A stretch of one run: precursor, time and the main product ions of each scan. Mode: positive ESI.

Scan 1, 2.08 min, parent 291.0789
(115.0096,0.14), (133.0146,0.09), (140.9912,0.08), (169.0332,0.06), (173.1088,0.07), (231.0812,0.06), (244.1147,0.07), (265.0906,0.08), (269.0145,0.05), (289.0594,0.12), (289.0926,1.00), (289.1599,0.07), (291.0800,0.17)

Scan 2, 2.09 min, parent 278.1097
(163.0214,0.20), (171.0327,0.28), (201.0465,0.16), (203.9673,0.18), (213.9138,0.16), (218.0967,0.19), (219.1164,0.35), (220.1134,0.36), (247.9321,0.24), (253.8728,0.21), (275.1077,0.28), (275.1446,0.23), (276.1102,1.00), (278.1126,0.40)

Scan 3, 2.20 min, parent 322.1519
(189.0075,0.03), (233.0710,0.03), (303.1398,1.00), (304.1415,0.20), (305.1469,0.04), (306.3496,0.03), (322.1554,0.31)

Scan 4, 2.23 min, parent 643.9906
(85.0249,0.23), (129.0799,0.33), (143.0831,0.34), (175.1130,0.26), (211.0136,0.19), (218.9232,0.19), (230.0677,0.41), (243.9348,0.20), (276.0087,0.37), (283.9497,0.32), (294.8920,0.31), (307.9454,0.22), (329.9576,0.23), (331.2043,0.22), (337.9798,0.23), (359.9141,0.38), (362.2412,0.22), (362.9868,0.32), (378.9613,0.35), (405.1454,0.19), (411.9216,0.18), (448.1756,0.31), (473.4525,0.36), (494.4917,0.33), (522.0529,0.31), (538.0231,0.31), (546.2309,0.23), (557.9109,0.20), (582.0035,0.31), (587.7925,0.22), (598.7386,0.19), (602.0112,0.66), (621.9691,0.23), (640.9208,0.27), (641.0026,1.00), (641.5057,0.81)

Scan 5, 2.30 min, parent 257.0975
(91.0502,0.08), (140.0703,0.07), (166.0136,0.07), (171.0106,0.05), (177.1202,0.05), (179.1015,0.06), (212.1291,0.06), (216.9444,0.06), (238.0523,0.05), (239.1488,0.20), (250.9338,0.05), (257.0993,1.00)

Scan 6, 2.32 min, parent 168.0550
(80.9410,0.10), (84.9572,0.11), (86.9556,0.09), (125.9809,0.15), (126.9482,0.07), (135.0506,0.09), (139.9916,0.06), (143.9736,0.07), (151.1003,0.07), (162.0072,0.11), (163.0049,0.07), (168.0549,1.00)

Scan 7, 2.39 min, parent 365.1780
(126.0551,0.04), (155.0835,0.02), (156.0609,0.03), (157.9318,0.04), (171.0050,0.04), (181.0014,0.03), (191.0915,0.02), (199.1658,0.03), (205.0878,0.03), (226.0097,0.02), (237.0556,0.02), (262.0087,0.03), (264.9856,0.02), (277.1229,0.03), (302.9646,0.03), (303.0381,0.03), (305.1393,0.03), (306.0610,0.07), (317.0935,0.04), (319.1428,0.02), (321.0562,0.02), (324.0409,0.03), (341.7947,0.04), (342.8930,0.02), (347.1638,0.46), (348.1536,0.02), (349.1783,0.03), (363.1142,0.02), (363.1640,0.06), (363.2161,0.03), (365.1784,1.00)

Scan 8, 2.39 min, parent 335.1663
(167.0403,0.08), (171.0754,0.08), (187.1047,0.06), (218.8676,0.07), (227.1982,0.06), (228.1366,0.07), (234.0867,0.07), (275.1138,0.09), (286.0339,0.06), (303.1404,0.06), (306.0230,0.05), (330.9250,0.08), (333.1168,1.00), (335.1670,0.34)

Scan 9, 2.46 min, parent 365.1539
(339.2221,0.04), (363.1609,1.00), (365.1576,0.74)

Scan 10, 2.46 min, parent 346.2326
(89.0583,0.51), (133.0843,0.51), (177.1101,0.18), (178.1157,0.03), (221.1397,0.05), (239.1495,0.04), (283.1750,0.05), (327.2001,1.00), (328.2033,0.28), (329.2062,0.05), (344.2290,0.06)

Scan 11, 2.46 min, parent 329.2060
(89.0584,0.87), (90.0613,0.04), (131.0679,0.03), (133.0839,1.00), (134.0883,0.07), (177.1102,0.37), (195.1223,0.06), (221.1357,0.04), (239.1463,0.06), (283.1721,0.04), (309.1885,0.03), (327.2003,0.97), (329.2077,0.05)

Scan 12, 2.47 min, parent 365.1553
(305.1584,0.08), (363.1618,1.00), (365.1595,0.18)

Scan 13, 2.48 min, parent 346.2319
(89.0583,0.42), (133.0848,0.48), (134.0874,0.04), (177.1109,0.19), (221.1373,0.05), (239.1480,0.04), (327.1999,1.00), (328.2034,0.31), (344.2241,0.06)

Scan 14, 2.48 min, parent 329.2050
(89.0583,0.94), (90.0613,0.09), (107.0691,0.04), (133.0844,1.00), (134.0886,0.12), (177.1106,0.33), (178.1133,0.05), (221.1352,0.09), (239.1464,0.08), (283.1746,0.07), (327.2001,0.97)

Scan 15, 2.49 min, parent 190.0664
(113.0566,0.09), (116.9636,0.07), (121.9627,0.06), (126.0412,0.09), (138.0810,0.06), (139.0480,0.16), (160.0464,0.11), (161.0619,0.57), (163.0730,0.05), (168.0543,0.09), (169.0535,0.13), (190.0665,1.00)

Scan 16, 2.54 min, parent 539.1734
(103.0400,0.08), (115.9598,0.07), (119.0847,0.06), (124.9979,0.06), (133.0824,0.08), (134.0979,0.07), (137.0347,0.07), (179.1147,0.07), (195.0604,0.11), (255.1050,0.09), (265.0069,0.07), (268.0880,0.06), (364.9497,0.06), (372.7924,0.07), (385.6761,0.06), (388.1784,0.10), (399.0345,0.06), (404.9885,0.08), (412.9887,0.09), (419.2172,0.14), (421.2255,0.06), (439.1668,0.08), (441.2407,0.06), (446.0865,0.09), (462.2289,0.06), (463.0019,0.09), (468.0080,0.07), (497.7625,0.09), (507.7859,0.09), (521.2513,0.17), (523.2662,0.06), (532.0806,0.08), (537.1047,0.07), (537.1619,0.15), (537.2240,0.08), (539.1735,1.00)

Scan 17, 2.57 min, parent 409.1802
(407.1891,1.00), (409.1823,0.33)

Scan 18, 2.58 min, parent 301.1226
(81.0684,0.07), (86.0942,0.08), (107.0353,0.07), (126.9652,0.07), (133.9672,0.06), (147.0699,0.08), (148.9669,0.11), (149.0266,0.07), (177.0895,0.08), (181.1503,0.08), (186.9196,0.08), (193.0844,0.08), (206.0874,0.09), (220.0742,0.06), (238.8783,0.07), (269.1615,0.07), (274.2712,0.09), (282.1379,0.07), (283.8403,0.09), (301.1219,1.00)

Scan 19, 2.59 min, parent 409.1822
(231.0810,0.03), (349.1792,0.08), (407.1872,1.00), (409.1845,0.59)

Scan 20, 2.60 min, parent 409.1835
(349.1828,0.12), (407.1882,1.00), (409.1827,0.18)

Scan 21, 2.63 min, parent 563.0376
(156.0087,0.03), (173.0471,0.03), (241.9945,0.03), (271.0385,0.08), (293.0123,1.00), (294.0122,0.09), (295.0087,0.11), (311.0222,0.09), (363.0140,0.04), (481.2625,0.16)

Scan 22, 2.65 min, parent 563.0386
(108.0431,0.03), (118.0845,0.03), (271.0247,0.05), (292.9679,0.03), (293.0131,1.00), (294.0177,0.20), (295.0059,0.11), (311.0215,0.06), (481.2617,0.14)

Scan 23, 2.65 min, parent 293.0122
(100.9446,0.07), (116.0695,0.06), (145.1011,0.07), (203.0567,0.08), (217.0445,0.09), (239.1097,0.07), (263.0430,0.05), (276.0154,0.08), (280.9232,0.08), (291.1654,0.06), (293.0100,1.00)

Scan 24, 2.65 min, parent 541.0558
(156.0110,0.38), (157.0130,0.07), (271.0306,1.00), (272.0317,0.09), (273.0270,0.18)

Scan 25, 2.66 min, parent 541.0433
(89.0576,0.12), (116.0209,0.06), (120.0515,0.06), (134.0869,0.06), (145.9728,0.05), (156.0105,0.56), (196.8321,0.08), (198.9704,0.07), (213.1164,0.06), (215.0514,0.06), (228.9055,0.04), (249.1084,0.08), (263.0765,0.06), (271.0300,1.00), (271.1117,0.06), (273.0237,0.14), (275.1046,0.07), (287.1453,0.07), (293.0129,0.06), (434.4361,0.06), (447.0005,0.04), (456.9398,0.04), (477.3089,0.05), (479.2522,0.05), (522.2849,0.06), (523.2007,0.05), (524.1381,0.07), (538.1467,0.06), (538.2137,0.05), (539.2128,0.15)

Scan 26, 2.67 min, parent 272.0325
(92.0481,0.18), (108.0431,0.17), (116.0259,0.04), (156.0101,1.00), (157.0122,0.16), (158.0036,0.05), (272.0294,0.06)

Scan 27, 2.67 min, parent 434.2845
(89.0584,0.31), (133.0847,0.36), (134.0885,0.04), (177.1115,0.17), (221.1366,0.04), (327.2003,0.03), (371.2286,0.03), (415.2537,1.00), (416.2576,0.20), (417.2577,0.04), (432.2797,0.29)

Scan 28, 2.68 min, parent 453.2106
(186.7760,0.03), (224.2472,0.03), (451.1436,0.05), (451.2111,1.00), (453.2098,0.99)

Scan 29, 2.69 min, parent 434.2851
(89.0582,0.29), (133.0843,0.35), (177.1109,0.19), (221.1370,0.06), (327.1992,0.03), (415.2524,1.00), (416.2553,0.21), (417.2592,0.05), (432.2788,0.32)

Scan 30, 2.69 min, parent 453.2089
(451.2151,0.92), (453.2059,1.00)

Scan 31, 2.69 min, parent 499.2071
(153.0640,0.05), (158.1115,0.13), (163.0195,0.07), (185.9454,0.06), (189.0412,0.05), (207.0520,0.07), (207.0890,0.06), (221.1579,0.06), (227.1191,0.06), (233.1147,0.08), (251.0759,0.13), (269.0982,0.06), (275.0388,0.05), (277.0896,0.17), (302.1039,0.06), (303.1097,0.10), (319.2281,0.05), (321.1308,0.19), (348.9389,0.07), (352.9861,0.06), (365.1459,0.06), (391.1660,0.05), (398.1182,0.05), (401.1598,0.05), (411.1867,0.06), (437.2430,0.06), (442.7995,0.08), (453.2008,0.61), (454.2034,0.17), (455.2016,0.05), (467.6968,0.05), (479.2033,0.06), (479.2398,0.13), (480.2853,0.06), (496.2960,0.06), (497.2538,1.00)

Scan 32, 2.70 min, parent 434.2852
(89.0583,0.31), (133.0841,0.31), (177.1106,0.17), (221.1373,0.07), (327.1987,0.03), (415.2526,1.00), (416.2563,0.22), (417.2565,0.05), (432.2794,0.33)

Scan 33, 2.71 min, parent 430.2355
(89.0585,0.35), (103.0376,0.04), (133.0843,0.35), (177.1102,0.15), (221.1386,0.06), (371.2267,0.03), (415.2531,1.00), (416.2561,0.10)

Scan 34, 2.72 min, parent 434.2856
(89.0585,0.38), (133.0842,0.42), (177.1109,0.18), (221.1377,0.05), (415.2520,1.00), (416.2569,0.20), (417.2579,0.05), (432.2791,0.30)

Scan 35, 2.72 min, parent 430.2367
(87.0435,0.04), (89.0584,0.42), (103.0377,0.11), (133.0844,0.40), (147.0625,0.03), (177.1100,0.22), (221.1369,0.06), (327.2016,0.03), (415.2528,1.00), (416.2562,0.11)

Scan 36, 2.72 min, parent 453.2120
(393.2081,0.09), (451.2147,1.00), (453.2141,0.10)

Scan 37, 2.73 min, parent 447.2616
(87.0427,0.05), (89.0584,0.19), (103.0378,0.29), (131.0686,0.04), (133.0844,0.33), (147.0629,0.09), (175.0969,0.04), (177.1116,0.14), (191.0882,0.08), (221.1378,0.06), (235.1173,0.10), (383.2248,0.04), (393.2071,0.07), (411.2230,0.05), (429.2328,1.00), (430.2353,0.24), (431.2341,0.06), (447.2616,0.14)

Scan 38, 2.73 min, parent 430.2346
(87.0419,0.11), (89.0585,0.48), (90.0628,0.03), (103.0375,0.29), (133.0846,0.47), (147.0626,0.04), (177.1102,0.26), (178.1174,0.03), (221.1377,0.06), (327.2016,0.04), (371.2278,0.05), (415.2530,1.00), (416.2560,0.12), (430.2382,0.05)

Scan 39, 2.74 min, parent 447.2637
(87.0422,0.10), (89.0583,0.36), (103.0384,0.29), (104.0407,0.05), (121.0830,0.05), (131.0683,0.12), (133.0858,0.27), (175.0998,0.04), (177.1112,0.15), (191.0877,0.07), (221.1355,0.04), (235.1163,0.09), (251.1498,0.05), (265.1678,0.04), (279.1599,0.03), (383.2345,0.04), (393.2115,0.14), (411.2224,0.05), (429.2311,1.00), (430.1528,0.03), (430.2355,0.21), (431.2471,0.05), (447.2570,0.17)

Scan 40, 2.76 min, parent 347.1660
(134.0495,0.08), (184.9911,0.05), (191.1063,0.06), (204.1008,0.07), (204.8571,0.08), (251.0817,0.05), (263.0344,0.04), (279.0856,0.04), (287.0818,0.06), (287.1965,0.05), (288.1473,0.05), (303.1363,0.04), (311.1316,0.09), (342.0564,0.05), (345.1461,0.13), (347.1646,1.00)

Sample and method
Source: Homo sapiens
Mass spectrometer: maXis impact HD
Study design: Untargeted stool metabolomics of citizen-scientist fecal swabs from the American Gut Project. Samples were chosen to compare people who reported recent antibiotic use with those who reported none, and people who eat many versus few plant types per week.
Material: stool (fecal swab)
Method: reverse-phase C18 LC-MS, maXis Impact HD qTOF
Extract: 90% ethanol-water
Title: American Gut Phase 1 - Metabolomics
Repository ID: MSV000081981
